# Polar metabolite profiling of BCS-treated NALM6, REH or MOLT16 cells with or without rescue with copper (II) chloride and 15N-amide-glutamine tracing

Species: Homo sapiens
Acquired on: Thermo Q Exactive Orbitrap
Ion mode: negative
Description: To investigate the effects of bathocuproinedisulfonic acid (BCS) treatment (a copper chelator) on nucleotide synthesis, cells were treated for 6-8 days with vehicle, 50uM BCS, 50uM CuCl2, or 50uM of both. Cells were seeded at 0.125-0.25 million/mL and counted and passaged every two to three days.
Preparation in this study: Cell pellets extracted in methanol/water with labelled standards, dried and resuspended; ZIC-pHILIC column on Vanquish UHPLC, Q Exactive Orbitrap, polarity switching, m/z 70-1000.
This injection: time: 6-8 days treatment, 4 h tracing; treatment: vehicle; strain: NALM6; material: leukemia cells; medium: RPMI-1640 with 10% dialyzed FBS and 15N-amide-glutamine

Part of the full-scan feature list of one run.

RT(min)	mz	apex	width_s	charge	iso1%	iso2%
1.69	484.307	4.4e5	11	1	24	-
1.69	810.531	4.1e5	13	1	48	-
1.69	863.566	3.4e5	18	1	54	-
1.69	98.398	1.7e5	7	-	-	-
1.69	534.304	1.3e5	7	1	31	-
1.70	282.281	1.6e5	12	-	-	-
1.71	654.304	8.0e5	11	-	-	-
1.71	312.292	6.7e5	13	1	19	-
1.71	835.535	5.4e5	12	1	80	-
1.71	786.531	5.3e5	13	1	48	-
1.71	284.260	5.3e5	12	1	18	-
1.71	722.515	5.1e5	47	1	46	-
1.71	266.152	4.8e5	13	-	-	-
1.71	857.520	3.2e5	13	1	48	-
1.71	746.514	2.7e5	23	-	-	-
1.71	393.769	2.7e5	11	-	-	-
1.71	859.534	1.6e5	12	1	50	-
1.71	328.287	1.6e5	9	-	-	-
1.71	434.310	1.3e5	16	1	24	-
1.73	311.296	1.5e5	15	-	-	-
1.73	766.541	1.5e6	53	1	44	20
1.73	738.510	2.7e5	29	-	-	-
1.73	833.520	2.1e5	13	-	-	-
1.73	298.157	1.7e5	7	-	-	-
1.73	776.554	1.6e5	18	-	-	-
1.73	762.515	1.3e5	9	-	-	-
1.76	298.944	7.8e5	10	-	-	-
1.76	870.588	6.9e5	50	1	55	-
1.76	844.572	5.4e5	50	-	-	-
1.76	764.525	5.2e5	26	-	-	-
1.76	224.003	4.2e5	20	-	-	-
1.76	742.541	3.0e5	56	1	51	-
1.76	168.968	2.9e5	23	-	-	-
1.76	828.577	2.3e5	26	1	59	-
1.76	689.153	2.1e5	12	1	40	-
1.76	892.573	2.1e5	25	-	-	-
1.76	122.992	1.9e5	6	-	-	-
1.76	744.556	1.9e5	32	-	-	-
1.76	394.271	1.8e5	4	-	-	-
1.76	826.562	1.7e5	23	1	57	-
1.76	226.006	1.5e5	3	-	-	-
1.76	740.524	1.5e5	10	-	-	-
1.78	267.144	1.8e5	13	-	-	-
1.78	456.965	1.6e5	13	-	-	-
1.78	311.169	2.6e6	15	1	17	-
1.78	339.201	1.6e6	12	1	19	5
1.78	846.588	1.3e6	51	1	51	-
1.78	228.015	1.3e6	21	-	-	-
1.78	821.576	1.1e6	74	1	31	9
1.78	281.249	1.1e6	15	1	18	-
1.78	297.154	8.2e5	16	-	-	-
1.78	265.029	7.9e5	19	-	-	-
1.78	308.982	7.9e5	19	1	18	-
1.78	868.572	6.7e5	42	1	53	-
1.78	378.982	6.3e5	21	-	-	-
1.78	378.987	5.4e5	15	-	-	-
1.78	422.974	5.0e5	17	-	-	-
1.78	819.560	4.9e5	31	-	-	-
1.78	750.546	3.5e5	74	1	62	-
1.78	269.249	3.3e5	17	-	-	-
1.78	348.038	3.0e5	16	-	-	-
1.78	379.203	2.7e5	17	-	-	-
1.78	253.218	2.7e5	13	-	-	-
1.78	365.990	2.5e5	20	-	-	-
1.78	716.525	2.2e5	72	-	-	-
1.78	179.019	2.1e5	17	-	-	-
1.78	297.244	2.1e5	13	-	-	-
1.78	840.540	1.9e5	13	-	-	-
1.78	271.229	1.7e5	17	-	-	-
1.78	854.593	1.6e5	31	1	60	-
1.78	279.234	1.5e5	10	-	-	-
1.78	277.145	1.4e5	20	-	-	-
1.78	154.998	1.4e5	7	-	-	-
1.80	391.025	4.5e5	19	-	-	-
1.80	350.012	1.5e5	9	-	-	-
1.80	341.180	1.3e5	7	-	-	-
1.81	335.010	7.0e5	22	1	29	-
1.81	350.016	2.6e5	16	-	-	-
1.81	382.998	2.3e5	12	-	-	-
1.81	269.213	1.7e5	19	-	-	-
1.81	351.005	1.6e5	16	-	-	-
1.83	307.990	1.1e6	22	-	-	-
1.83	381.012	1.4e6	22	-	-	-
1.83	336.328	6.9e5	18	1	27	-
1.83	352.972	5.1e5	21	1	18	-
1.83	259.985	4.7e5	17	-	-	-
1.83	241.218	4.0e5	17	-	-	-
1.83	213.187	1.4e5	25	-	-	-
1.83	815.030	1.4e5	15	-	-	-
1.83	316.011	1.4e5	17	-	-	-
1.85	260.993	5.1e5	21	-	-	-
1.85	228.206	1.3e5	13	-	-	-
1.86	820.573	2.3e6	83	-	-	-
1.86	275.980	7.4e5	20	-	-	-
1.86	375.249	4.4e5	16	-	-	-
1.86	244.009	3.1e5	17	-	-	-
1.86	423.229	2.9e5	19	-	-	-
1.86	310.175	2.7e5	13	-	-	-
1.86	290.991	2.7e5	17	-	-	-
1.86	366.982	2.3e5	18	-	-	-
1.86	257.990	2.2e5	16	-	-	-
1.86	94.754	1.9e5	22	-	-	-
1.86	422.760	1.8e5	17	-	-	-
1.86	108.005	1.7e5	13	-	-	-
1.86	506.979	1.7e5	19	-	-	-
1.86	269.140	1.7e5	17	-	-	-
1.86	308.991	1.5e5	9	-	-	-
1.86	806.557	1.5e5	45	-	-	-
1.86	92.026	1.4e5	58	-	-	-
1.87	347.035	1.6e6	19	-	-	-
1.87	349.009	1.5e6	21	-	-	-
1.87	364.986	1.2e6	22	-	-	-
1.88	152.990	2.3e6	23	1	11	-
1.88	248.081	1.1e6	17	2	29	-
1.88	798.250	4.0e5	16	1	33	-
1.88	212.003	3.7e5	12	-	-	-
1.88	124.000	3.4e5	31	-	-	-
1.88	151.982	3.0e5	13	-	-	-
1.88	185.970	2.7e5	25	-	-	-
1.88	94.115	2.4e5	15	-	-	-
1.88	122.993	2.3e5	26	-	-	-
1.88	105.752	2.3e5	22	-	-	-
1.88	277.182	1.6e5	10	-	-	-
1.88	363.979	1.5e5	15	-	-	-
1.88	893.576	1.5e5	10	-	-	-
1.88	182.029	1.5e5	10	-	-	-
1.88	223.135	1.5e5	17	-	-	-
1.88	132.058	1.4e5	7	-	-	-
1.90	454.969	1.6e6	22	1	18	-
1.90	276.988	7.8e5	21	1	16	14
1.90	274.003	4.1e5	16	-	-	-
1.90	447.136	2.8e5	19	-	-	-
1.90	334.002	1.8e5	6	-	-	-
1.90	332.007	2.2e6	20	-	-	-
1.90	374.246	2.1e6	18	-	-	-
1.90	335.018	1.9e6	19	1	15	10
1.90	309.171	1.7e6	15	-	-	-
1.90	792.541	1.2e6	51	1	41	27
1.90	227.203	1.0e6	16	-	-	-
1.90	818.557	9.7e5	50	-	-	-
1.90	180.014	7.9e5	17	-	-	-
1.90	842.557	6.4e5	44	1	57	-
1.90	243.017	5.6e5	21	1	12	-
1.90	228.023	3.0e5	16	-	-	-
1.90	378.975	2.5e5	22	-	-	-
1.90	866.556	2.4e5	22	-	-	-
1.90	241.073	2.3e5	13	-	-	-
1.90	279.161	2.1e5	12	-	-	-
1.90	894.587	2.0e5	20	-	-	-
1.90	193.161	1.6e5	7	-	-	-
1.90	761.547	1.5e5	29	-	-	-
1.90	209.156	1.4e5	19	-	-	-
1.92	420.034	3.2e5	21	-	-	-
1.92	229.018	1.6e5	14	-	-	-
1.93	408.981	8.5e5	21	1	17	26
1.93	763.562	6.6e5	56	1	49	-
1.93	485.993	4.4e5	35	-	-	-
1.93	120.058	3.8e5	4	-	-	-
1.93	845.575	3.1e5	35	-	-	-
1.93	305.019	2.9e5	17	-	-	-
1.93	394.965	2.9e5	3	-	-	-
1.93	765.528	2.6e5	26	-	-	-
1.93	185.156	2.4e5	22	-	-	-
1.93	223.029	2.4e5	12	-	-	-
1.93	239.061	2.4e5	16	-	-	-
1.93	806.593	2.3e5	74	-	-	-
1.93	239.130	2.2e5	17	-	-	-
1.93	426.987	2.1e5	16	-	-	-
1.93	318.999	1.6e5	14	-	-	-
1.93	135.988	1.4e5	17	-	-	-
1.93	249.150	1.4e5	16	-	-	-
1.93	392.029	1.4e5	6	-	-	-
1.93	137.037	1.4e5	9	-	-	-
1.95	378.817	1.9e5	13	-	-	-
1.95	422.773	1.9e5	13	-	-	-
1.95	458.971	1.6e5	13	-	-	-
1.95	378.806	1.6e5	19	-	-	-
1.97	548.968	1.0e6	13	-	-	-
1.98	549.961	1.7e6	16	1	26	7
1.98	258.008	4.5e5	21	1	18	-
1.98	205.161	3.5e5	38	-	-	-
1.98	350.985	2.2e5	13	-	-	-
1.98	482.256	2.2e5	22	-	-	-
2.00	251.484	1.7e5	13	-	-	-
2.00	456.975	4.7e5	14	1	24	-
2.00	352.982	2.0e5	22	-	-	-
2.00	639.901	1.9e5	13	-	-	-
2.00	422.766	1.8e5	12	-	-	-
2.00	503.975	1.8e5	12	-	-	-
2.00	332.976	1.3e5	16	-	-	-
2.02	349.978	2.7e5	13	-	-	-
2.03	157.125	2.3e6	23	1	9	-
2.03	171.141	7.1e5	31	-	-	-
2.03	778.561	2.5e5	68	-	-	-
2.03	210.042	2.4e5	25	-	-	-
2.03	150.069	2.2e5	6	-	-	-
2.03	87.009	1.4e5	15	-	-	-
2.04	257.982	5.6e5	2	-	-	-
2.04	394.966	5.6e5	3	-	-	-
2.05	584.358	3.3e5	15	-	-	-
2.05	221.083	1.9e5	8	-	-	-
2.05	757.096	1.7e5	9	-	-	-
2.07	333.092	2.1e6	15	1	19	5
2.07	165.042	7.7e5	22	-	-	-
2.09	289.102	6.1e5	15	-	-	-
2.09	591.945	1.9e5	10	-	-	-
2.09	556.327	1.6e5	21	1	37	-
2.10	177.093	1.3e5	12	-	-	-
2.12	279.045	1.3e5	13	-	-	-
2.12	143.109	1.2e6	34	-	-	-
2.12	212.013	3.0e5	15	-	-	-
2.19	391.286	9.3e5	17	1	37	5
2.20	394.966	2.4e6	3	-	-	-
2.20	148.053	2.4e6	6	-	-	-
2.20	171.069	2.2e6	6	-	-	-
2.20	163.064	2.0e6	6	-	-	-
2.20	130.043	1.8e6	6	-	-	-
2.20	120.058	1.8e6	6	-	-	-
2.20	136.053	1.5e6	6	-	-	-
2.20	133.054	1.5e6	6	-	-	-
2.20	134.038	1.4e6	6	-	-	-
2.20	147.069	1.3e6	6	-	-	-
2.20	118.043	1.3e6	6	-	-	-
2.20	150.069	1.2e6	6	-	-	-
2.20	82.041	1.2e6	6	-	-	-
2.20	162.069	1.1e6	6	-	-	-
2.20	166.056	1.1e6	6	-	-	-
2.20	124.053	1.1e6	6	-	-	-
2.20	83.025	1.0e6	6	-	-	-
2.20	122.038	9.8e5	6	-	-	-
2.20	91.030	9.4e5	6	-	-	-
2.20	123.058	8.5e5	6	-	-	-
2.20	144.058	7.4e5	6	-	-	-
2.20	81.046	6.5e5	131	-	-	-
2.20	228.090	5.9e5	6	-	-	-
2.20	172.959	5.8e5	6	-	-	-
2.20	214.074	5.7e5	6	-	-	-
2.20	393.023	5.5e5	3	1	22	-
2.20	185.084	5.2e5	6	-	-	-
2.20	92.026	5.1e5	6	-	-	-
2.20	95.025	4.9e5	6	-	-	-
2.20	237.125	3.8e5	3	-	-	-
2.20	241.085	3.4e5	6	-	-	-
2.20	97.041	3.4e5	6	-	-	-
2.20	137.037	3.4e5	6	-	-	-
2.20	229.987	3.2e5	3	-	-	-
2.20	239.106	3.1e5	6	-	-	-
2.20	111.058	2.9e5	6	-	-	-
2.20	113.037	2.8e5	6	-	-	-
2.20	226.182	2.5e5	32	1	20	-
2.20	99.020	2.2e5	16	-	-	-
2.20	246.101	2.2e5	6	-	-	-
2.20	232.925	2.2e5	5	-	-	-
2.20	257.116	2.0e5	6	-	-	-
2.20	110.026	1.9e5	6	-	-	-
2.20	236.106	1.8e5	4	-	-	-
2.20	182.011	1.5e5	34	-	-	-
2.20	187.099	1.5e5	6	-	-	-
2.20	221.156	1.4e5	4	-	-	-
2.20	235.122	1.3e5	4	-	-	-
2.20	226.110	1.3e5	6	-	-	-
2.22	366.064	1.3e5	13	-	-	-
2.25	129.094	9.6e5	19	1	9	-
2.25	197.997	2.1e5	16	-	-	-
2.25	393.982	1.9e5	13	-	-	-
2.25	346.051	1.3e5	17	1	11	-
2.26	457.055	4.7e5	12	1	29	11
2.26	295.899	2.1e5	10	-	-	-
2.27	228.161	4.3e5	11	-	-	-
2.32	153.024	2.1e5	13	-	-	-
2.32	795.559	1.3e5	41	-	-	-
2.34	185.970	1.3e5	18	-	-	-
2.37	129.057	9.7e5	4	-	-	-
2.37	171.104	3.7e5	26	-	-	-
2.37	744.556	1.8e5	78	-	-	-
2.37	213.975	1.3e5	9	-	-	-
2.39	115.078	1.7e6	4	1	6	-
2.39	95.980	3.0e5	145	-	-	-
2.39	206.005	2.6e5	7	-	-	-
2.39	207.013	1.5e5	10	-	-	-
2.41	236.003	1.2e6	8	1	10	-
2.41	503.983	8.6e5	11	1	27	9
2.41	279.993	4.7e5	7	1	11	-
2.42	199.977	2.4e6	9	1	7	33
2.42	161.037	1.7e6	10	1	11	-
2.42	125.989	1.2e6	6	-	-	-
2.42	192.014	9.8e5	9	-	-	-
2.42	141.984	9.7e5	9	1	6	34
2.42	126.997	8.8e5	7	-	-	-
2.42	277.029	7.6e5	7	1	12	5
2.42	127.987	4.3e5	7	-	-	-
2.42	197.014	3.6e5	9	-	-	-
2.42	703.997	3.4e5	10	1	31	-
2.42	128.994	2.9e5	9	-	-	-
2.42	157.088	2.9e5	24	-	-	-
2.42	214.146	2.2e5	7	-	-	-
2.44	129.057	2.1e6	7	1	6	-
2.44	237.053	4.7e5	4	1	12	-
2.44	515.982	2.4e5	11	1	18	-
2.44	461.042	2.1e5	9	1	18	-
2.44	173.120	1.8e5	27	-	-	-
2.44	526.167	1.7e5	5	1	37	-
2.44	132.058	1.4e5	6	-	-	-
2.44	176.037	1.3e5	10	-	-	-
2.46	661.057	1.6e5	7	1	29	-
2.47	646.987	2.6e6	52	1	32	14
2.47	165.068	4.4e5	9	-	-	-
2.47	121.042	4.3e5	13	-	-	-
2.47	149.037	2.3e5	12	-	-	-
2.47	199.008	2.2e5	13	-	-	-
2.52	80.965	9.7e5	157	-	-	-
2.53	381.982	1.0e6	16	1	17	-
2.54	182.988	4.1e5	16	-	-	-
2.54	178.985	1.6e5	19	-	-	-
2.59	128.999	1.7e5	50	-	-	-
2.59	187.063	1.4e5	19	-	-	-
2.59	151.042	1.3e5	48	-	-	-
2.66	91.022	7.8e5	42	-	-	-
2.66	192.068	4.9e5	19	-	-	-
2.66	179.000	1.6e5	25	-	-	-
2.69	115.042	2.4e5	76	-	-	-
2.69	128.010	2.2e5	15	-	-	-
2.71	126.013	7.0e5	15	-	-	-
2.71	178.986	2.0e5	22	-	-	-
2.73	261.938	6.4e5	16	-	-	-
2.73	448.966	5.2e5	53	-	-	-
2.73	310.003	2.6e5	13	1	18	-
2.74	83.014	2.5e5	13	-	-	-
2.74	179.001	2.2e5	33	-	-	-
2.74	149.001	1.5e5	27	-	-	-
2.74	133.996	1.5e5	40	-	-	-
2.76	413.943	2.1e5	22	1	20	9
2.76	165.994	3.1e5	84	-	-	-
2.76	170.010	2.6e5	15	-	-	-
2.76	173.003	1.4e5	16	-	-	-
2.79	161.991	1.0e6	91	-	-	-
2.79	82.030	1.5e5	145	-	-	-
2.79	143.073	1.5e5	49	-	-	-
2.84	149.002	1.6e5	6	-	-	-
2.84	151.007	1.4e5	67	-	-	-
2.86	101.061	2.6e5	46	-	-	-
2.89	178.985	2.2e5	12	-	-	-
2.89	468.954	1.8e5	36	-	-	-
2.91	190.056	1.1e6	22	1	10	-
2.91	172.959	1.3e5	27	-	-	-
2.96	121.031	1.5e6	19	-	-	-
2.96	366.971	1.1e6	18	-	-	-
2.96	397.948	8.1e5	25	-	-	-
2.96	533.993	4.0e5	14	1	20	-
2.96	149.001	1.5e5	19	-	-	-
2.99	353.050	5.8e5	15	1	22	7
2.99	199.984	3.9e5	24	-	-	-
2.99	407.002	3.6e5	26	-	-	-
3.01	490.882	5.5e5	47	-	-	-
3.01	442.933	2.3e5	22	-	-	-
3.01	178.985	1.6e5	7	-	-	-
3.01	149.995	1.4e5	24	-	-	-
3.01	299.041	1.4e5	16	-	-	-
3.06	394.966	2.5e5	4	-	-	-
3.09	186.115	6.7e5	22	1	10	-
3.09	258.922	1.3e5	38	-	-	-
3.11	198.991	7.3e5	28	-	-	-
3.14	564.004	1.9e5	13	1	24	-
3.14	178.985	1.8e5	9	-	-	-
3.14	176.040	1.7e5	22	-	-	-
3.16	248.081	2.8e5	3	2	25	-
3.16	363.049	1.7e5	7	-	-	-
3.16	575.996	1.6e5	9	-	-	-
3.19	202.037	2.8e5	15	-	-	-
3.21	597.014	1.5e5	31	-	-	-
3.21	383.966	3.4e5	28	-	-	-
3.23	486.942	2.0e5	3	-	-	-
3.23	309.172	1.8e5	4	-	-	-
3.24	394.966	2.4e6	3	-	-	-
3.24	257.982	2.3e6	3	-	-	-
3.24	106.042	2.2e6	6	-	-	-
3.24	135.058	2.1e6	12	-	-	-
3.24	209.004	2.0e6	13	1	8	-
3.24	150.003	1.8e6	89	-	-	-
3.24	147.022	1.6e6	96	-	-	-
3.24	145.054	1.6e6	6	-	-	-
3.24	109.042	1.4e6	7	-	-	-
3.24	148.053	1.3e6	6	-	-	-
3.24	157.053	1.1e6	6	-	-	-
3.24	159.069	1.0e6	6	-	-	-
3.24	120.058	1.0e6	6	-	-	-
3.24	136.053	9.5e5	6	-	-	-
3.24	136.996	9.5e5	86	-	-	-
3.24	194.012	9.3e5	13	-	-	-
3.24	454.970	6.4e5	3	1	16	-
3.24	172.959	6.2e5	6	-	-	-
3.24	150.069	6.1e5	4	-	-	-
3.24	123.058	5.6e5	6	-	-	-
3.24	364.986	4.7e5	3	-	-	-
3.24	124.053	4.6e5	6	-	-	-
3.24	82.041	4.5e5	6	-	-	-
3.24	393.023	4.3e5	3	-	-	-
3.24	137.037	3.1e5	13	-	-	-
3.24	229.987	2.6e5	3	-	-	-
3.24	347.035	2.5e5	3	-	-	-
